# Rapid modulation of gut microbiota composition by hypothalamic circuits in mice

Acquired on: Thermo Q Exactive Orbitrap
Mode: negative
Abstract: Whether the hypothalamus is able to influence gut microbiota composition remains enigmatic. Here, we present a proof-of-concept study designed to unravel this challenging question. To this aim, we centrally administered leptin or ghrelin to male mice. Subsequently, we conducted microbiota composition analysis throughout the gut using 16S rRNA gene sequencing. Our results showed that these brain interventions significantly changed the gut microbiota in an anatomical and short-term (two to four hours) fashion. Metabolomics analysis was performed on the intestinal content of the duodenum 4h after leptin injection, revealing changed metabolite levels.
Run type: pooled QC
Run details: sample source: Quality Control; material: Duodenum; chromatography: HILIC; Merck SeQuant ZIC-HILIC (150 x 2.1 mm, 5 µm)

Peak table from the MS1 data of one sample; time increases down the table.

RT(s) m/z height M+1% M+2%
81 348.1662 1.3e5 - -
81 297.1706 1.2e5 - -
81 179.0393 1.1e5 - -
81 495.3320 1.1e5 - -
81 517.2827 9.8e4 - -
84 161.0831 7.4e5 - -
84 389.2547 6.9e5 - -
84 283.1548 5.8e5 - -
84 133.0155 5.8e5 - -
84 144.9246 4.6e5 - -
84 214.1090 2.9e5 - -
84 160.8430 2.8e5 - -
84 349.2019 2.3e5 - -
84 94.0054 1.8e5 - -
84 394.1957 1.0e5 - -
84 365.1970 9.8e4 - -
84 138.0320 8.5e4 - -
84 197.0828 8.4e4 - -
84 90.9984 8.4e4 - -
84 135.0212 8.1e4 - -
84 182.9223 7.9e4 - -
87 467.2991 7.8e5 - -
87 235.0648 7.3e5 - -
87 216.1245 6.9e5 - -
87 188.0935 6.6e5 - -
87 175.0985 5.7e5 - -
87 161.0466 4.3e5 - -
87 195.0339 4.3e5 - -
87 156.0676 4.1e5 - -
87 165.0315 1.7e5 - -
87 191.0105 1.4e5 - -
87 397.2241 1.1e5 - -
90 432.2215 7.6e5 - -
90 142.0520 5.1e5 - -
90 349.2417 4.8e5 - -
90 176.0394 4.4e5 - -
90 79.9565 4.4e5 - -
90 96.9611 4.3e5 - -
90 138.9719 3.8e5 - -
90 409.1908 3.6e5 - -
90 118.9053 3.5e5 - -
90 151.0411 3.4e5 - -
90 243.1237 2.8e5 - -
90 91.9905 2.7e5 - -
90 116.9084 2.3e5 - -
90 391.1787 2.2e5 - -
90 403.2346 2.0e5 - -
90 79.9555 1.8e5 - -
90 163.0412 1.6e5 - -
90 244.9854 7.0e4 - -
94 393.1946 5.2e5 - -
94 175.0619 4.6e5 - -
94 89.0468 3.9e5 - -
94 368.1546 3.4e5 - -
94 583.2950 2.9e5 - -
94 233.0491 2.6e5 - -
94 173.0464 2.3e5 - -
94 344.1536 2.1e5 - -
94 183.0049 1.7e5 - -
94 105.0204 8.2e4 - -
97 353.0337 5.2e5 - -
97 188.9504 4.9e5 - -
97 399.2030 1.3e5 - -
97 192.9819 1.2e5 - -
97 383.2076 1.0e5 - -
97 140.0366 5.1e4 - -
100 263.0406 7.9e5 - -
100 260.0231 7.0e5 - -
100 401.2185 6.8e5 - -
100 385.1870 6.5e5 28 -
100 208.9863 3.4e5 - -
100 469.2807 2.7e5 - -
100 116.0366 1.8e5 - -
100 171.0307 1.3e5 - -
100 471.2419 1.3e5 - -
100 423.2751 9.4e4 - -
100 511.3272 7.0e4 - -
103 128.9342 8.7e5 - -
103 261.0071 6.0e5 - -
103 388.1798 3.4e5 - -
103 174.0781 3.2e5 - -
103 198.0081 2.3e5 - -
103 311.0231 2.0e5 - -
103 411.2029 1.1e5 - -
103 358.1696 9.1e4 - -
103 82.9466 7.9e4 - -
103 140.9874 4.3e4 - -
107 133.0519 6.2e5 - -
107 188.0936 6.1e5 - -
107 91.0017 5.3e5 - -
107 380.1596 4.5e5 - -
107 379.2125 3.3e5 - -
107 275.0231 3.1e5 - -
107 84.0096 2.1e5 - -
107 465.3220 2.0e5 - -
107 415.1992 1.7e5 - -
107 229.0050 1.6e5 - -
107 243.9680 1.5e5 - -
107 219.0333 1.1e5 - -
110 159.0309 8.3e5 - -
110 71.0139 6.7e5 - -
110 273.0370 4.2e5 - -
110 111.0101 2.6e5 - -
110 492.2782 2.1e5 39 -
110 275.0349 1.5e5 - -
110 425.1819 7.1e4 - -
113 462.2854 7.7e5 - -
113 366.1015 6.9e5 - -
113 80.9656 6.3e5 - -
113 389.0912 6.3e5 - -
113 413.1814 6.0e5 - -
113 480.2782 5.3e5 32 -
113 527.2675 4.0e5 - -
113 374.1643 3.8e5 - -
113 629.3342 3.6e5 - -
113 317.0335 3.5e5 - -
113 416.2116 3.3e5 - -
113 418.2269 3.1e5 - -
113 251.0594 3.0e5 - -
113 231.9319 2.8e5 - -
113 276.0181 2.2e5 - -
113 213.0410 1.5e5 - -
113 162.8402 1.3e5 - -
113 467.2304 1.2e5 - -
113 127.0413 1.1e5 - -
113 212.9901 9.8e4 - -
113 72.9930 5.7e4 - -
116 399.0393 9.0e5 - -
116 545.2774 4.9e5 - -
116 360.1486 4.6e5 - -
116 151.0444 4.5e5 - -
116 269.0245 4.0e5 - -
116 499.2727 3.7e5 - -
116 362.1643 2.5e5 - -
116 543.2622 2.3e5 - -
116 417.2139 1.8e5 - -
116 368.1539 1.8e5 - -
116 183.0053 1.4e5 - -
116 223.0097 1.3e5 - -
116 536.3037 1.1e5 - -
116 237.0803 8.9e4 - -
116 392.2111 8.5e4 - -
116 113.0257 8.3e4 - -
116 386.1651 7.4e4 - -
116 194.9892 5.6e4 - -
120 75.0087 6.4e5 - -
120 180.8798 4.3e5 - -
120 227.1041 3.5e5 - -
120 165.0427 1.4e5 - -
123 235.0649 9.0e5 - -
123 291.0356 4.1e5 - -
123 127.0049 3.9e5 - -
123 60.2541 2.4e5 - -
123 157.0151 2.3e5 - -
123 390.1594 2.1e5 - -
123 427.2560 1.2e5 - -
123 110.0009 8.2e4 - -
123 90.9943 5.6e4 - -
123 91.0150 5.1e4 - -
126 124.9893 7.0e5 - -
126 478.3169 3.9e5 38 -
126 74.0249 3.2e5 - -
126 247.0756 2.3e5 - -
126 300.9522 2.2e5 - -
126 383.1712 1.9e5 - -
126 525.2512 1.9e5 - -
126 302.9491 1.5e5 - -
126 339.0934 1.4e5 - -
126 862.6643 1.3e5 - -
130 367.0872 4.9e5 15 -
130 631.3500 4.4e5 33 -
130 155.8753 3.1e5 - -
130 157.8731 1.3e5 - -
130 73.9707 1.0e5 - -
130 443.2304 7.1e4 - -
133 865.5049 9.1e5 58 24
133 289.0861 5.9e5 - -
133 464.3013 5.9e5 - -
133 224.0568 5.6e5 - -
133 272.1249 5.4e5 - -
133 117.0570 2.4e5 - -
133 402.1952 8.2e4 - -
136 778.5708 9.0e5 - -
136 181.0515 7.5e5 - -
136 491.2282 5.8e5 - -
136 203.9977 3.3e5 - -
136 515.3050 1.3e5 - -
136 645.3287 1.1e5 - -
136 174.0602 9.9e4 - -
139 319.1399 8.6e5 - -
139 349.0024 6.3e5 - -
139 253.0176 6.2e5 - -
139 229.1195 4.2e5 - -
139 381.2285 3.8e5 - -
139 202.0727 3.6e5 - -
139 330.1669 3.2e5 - -
139 275.0705 3.0e5 - -
139 249.0075 2.9e5 - -
139 356.1538 2.7e5 25 -
139 442.1906 2.5e5 - -
139 366.1439 2.2e5 - -
139 393.1625 1.8e5 - -
139 173.0464 1.5e5 - -
139 427.2338 1.3e5 - -
139 397.2456 1.1e5 - -
139 328.1879 1.1e5 - -
139 364.0860 1.0e5 - -
139 248.0235 9.8e4 - -
143 146.0470 6.6e5 - -
143 347.1350 5.3e5 - -
143 503.2131 5.3e5 - -
143 132.8691 5.0e5 - -
143 793.5048 4.4e5 46 -
143 390.1956 4.4e5 24 -
143 150.9814 4.0e5 - -
143 289.0200 3.5e5 - -
143 242.9469 3.5e5 - -
143 298.9994 3.2e5 - -
143 374.1280 3.1e5 - -
143 295.0491 3.1e5 - -
143 178.0003 3.0e5 - -
143 245.1143 2.5e5 - -
143 244.9438 2.2e5 - -
143 191.0204 2.0e5 - -
143 450.1979 2.0e5 - -
143 369.0650 2.0e5 - -
143 169.0153 1.9e5 - -
143 329.1178 1.7e5 - -
143 177.0413 1.6e5 - -
143 497.2397 1.6e5 - -
143 136.8643 1.4e5 - -
143 379.0857 1.4e5 - -
143 152.9785 1.4e5 - -
143 425.1808 1.1e5 - -
143 815.4874 1.1e5 - -
143 181.0353 9.7e4 - -
143 149.0288 9.0e4 - -
143 384.1489 8.8e4 - -
143 439.0707 8.8e4 - -
143 153.0316 7.5e4 - -
143 135.0212 6.9e4 - -
143 532.3025 5.5e4 - -
143 137.0004 5.3e4 - -
146 179.0358 7.5e5 - -
146 540.3355 4.4e5 - -
146 495.2230 3.3e5 - -
146 463.1548 2.7e5 - -
146 417.2137 2.7e5 - -
146 223.0576 2.2e5 - -
146 376.1799 2.2e5 - -
146 795.5194 1.8e5 - -
146 357.1778 1.8e5 - -
146 183.0009 1.1e5 - -
146 140.0365 8.4e4 - -
146 229.0097 8.1e4 - -
146 109.0419 5.9e4 - -
146 160.8980 5.3e4 - -
149 91.0014 5.2e5 - -
149 203.0205 3.2e5 - -
149 197.9762 3.0e5 - -
149 138.0320 9.5e4 - -
149 136.0527 5.8e4 - -
153 379.1389 8.0e5 - -
153 182.9985 2.5e5 - -
153 413.2182 2.4e5 - -
153 445.2079 2.0e5 - -
153 293.0512 1.6e5 - -
153 84.9912 1.4e5 - -
153 451.1977 1.3e5 - -
153 114.0209 1.1e5 - -
153 389.2185 1.0e5 - -
153 138.0209 7.9e4 - -
153 89.0476 7.1e4 - -
153 122.0261 4.8e4 - -
156 538.3196 8.7e5 30 -
156 190.0188 8.7e5 - -
156 82.9724 8.6e5 - -
156 133.0155 7.9e5 - -
156 431.2289 6.9e5 17 -
156 334.1330 6.6e5 12 -
156 80.9656 5.4e5 - -
156 401.2044 5.3e5 - -
156 130.9312 5.3e5 - -
156 73.0296 4.9e5 - -
156 545.2779 4.6e5 38 -
156 529.2834 4.3e5 33 -
156 165.0237 4.3e5 - -
156 83.0255 4.2e5 - -
156 207.0515 4.2e5 - -
156 492.2421 4.0e5 32 -
156 142.0520 4.0e5 - -
156 105.0205 3.7e5 - -
156 723.4985 3.7e5 - -
156 368.1177 3.7e5 - -
156 169.0516 3.6e5 - -
156 427.1975 3.6e5 30 -
156 251.0595 3.6e5 - -
156 254.0152 3.0e5 - -
156 271.0043 3.0e5 - -
156 245.9842 3.0e5 - -
156 408.1335 2.9e5 - -
156 181.0187 2.8e5 - -
156 221.0306 2.8e5 - -
156 84.0096 2.8e5 - -
156 231.9319 2.8e5 - -
156 103.0048 2.8e5 - -
156 348.1489 2.7e5 - -
156 224.0417 2.7e5 - -
156 128.0188 2.6e5 - -
156 386.1645 2.5e5 - -
156 531.2994 2.5e5 - -
156 82.9465 2.5e5 - -
156 285.0073 2.4e5 - -
156 306.1380 2.3e5 - -
156 440.2112 2.2e5 - -
156 144.9245 2.2e5 - -
156 145.0630 2.0e5 - -
156 139.0049 2.0e5 - -
156 79.9567 2.0e5 - -
156 304.1225 1.9e5 - -
156 154.9998 1.9e5 - -
156 265.1476 1.9e5 - -
156 102.0206 1.9e5 - -
156 91.9906 1.7e5 - -
156 177.0236 1.6e5 - -
156 441.2137 1.4e5 - -
156 346.1334 1.4e5 - -
156 118.9054 1.4e5 - -
156 84.9436 1.4e5 - -
156 661.3601 1.3e5 - -
156 183.0052 1.3e5 - -
156 552.2984 1.3e5 - -
156 311.1687 1.3e5 - -
156 144.0677 1.2e5 - -
156 325.1843 1.2e5 - -
156 174.0240 1.2e5 - -
156 166.0155 1.1e5 - -
156 175.0620 1.1e5 - -
156 607.3482 1.1e5 - -
156 284.0267 1.0e5 - -
156 126.0209 1.0e5 - -
156 318.1019 1.0e5 - -
156 332.1176 9.6e4 - -
156 125.0005 9.3e4 - -
156 391.2701 9.3e4 - -
156 156.0063 8.7e4 - -
156 220.9628 7.5e4 - -
156 69.0094 7.4e4 - -
156 432.2066 7.3e4 - -
156 222.0267 7.0e4 - -
156 158.0106 6.6e4 - -
159 223.0497 8.4e5 - -
159 220.0620 8.4e5 - -
159 246.9918 7.1e5 - -
159 168.0676 6.3e5 - -
159 250.0680 5.8e5 - -
159 193.0511 5.4e5 - -
159 352.1222 5.0e5 22 -
159 390.1594 4.4e5 - -
159 510.2889 3.6e5 - -
159 499.2730 3.6e5 - -
159 647.3450 3.1e5 - -
159 202.0727 2.9e5 - -
159 144.9929 2.6e5 - -
159 362.1645 2.5e5 - -
159 225.0465 2.4e5 - -
159 163.0412 1.6e5 - -
159 237.0443 1.4e5 - -
159 124.0716 1.3e5 - -
159 72.9933 1.2e5 - -
159 203.0568 1.1e5 - -
159 609.3661 1.1e5 - -
159 92.9755 1.0e5 - -
159 471.2422 9.4e4 - -
159 316.1517 8.6e4 - -
159 137.0255 6.5e4 - -
159 136.9710 6.0e4 - -
159 175.0032 5.7e4 - -
163 206.9973 3.5e5 - -
163 431.1925 1.9e5 - -
163 137.0368 1.3e5 - -
163 90.9941 6.4e4 - -
163 183.0561 5.8e4 - -
166 182.9818 3.9e5 - -
166 419.2286 3.2e5 30 -
166 308.0986 2.7e5 - -
166 293.0778 2.3e5 - -
166 188.0571 1.6e5 - -
166 187.0257 1.2e5 - -
166 312.0310 6.7e4 - -
169 190.0729 7.1e5 - -
169 134.0504 6.6e5 - -
169 179.0029 4.6e5 - -
169 164.0131 3.7e5 - -
169 138.0572 2.1e5 - -
169 414.1997 2.1e5 - -
169 699.4990 1.8e5 37 -
169 191.0319 1.8e5 - -
169 507.2232 1.6e5 - -
169 244.0286 1.5e5 - -
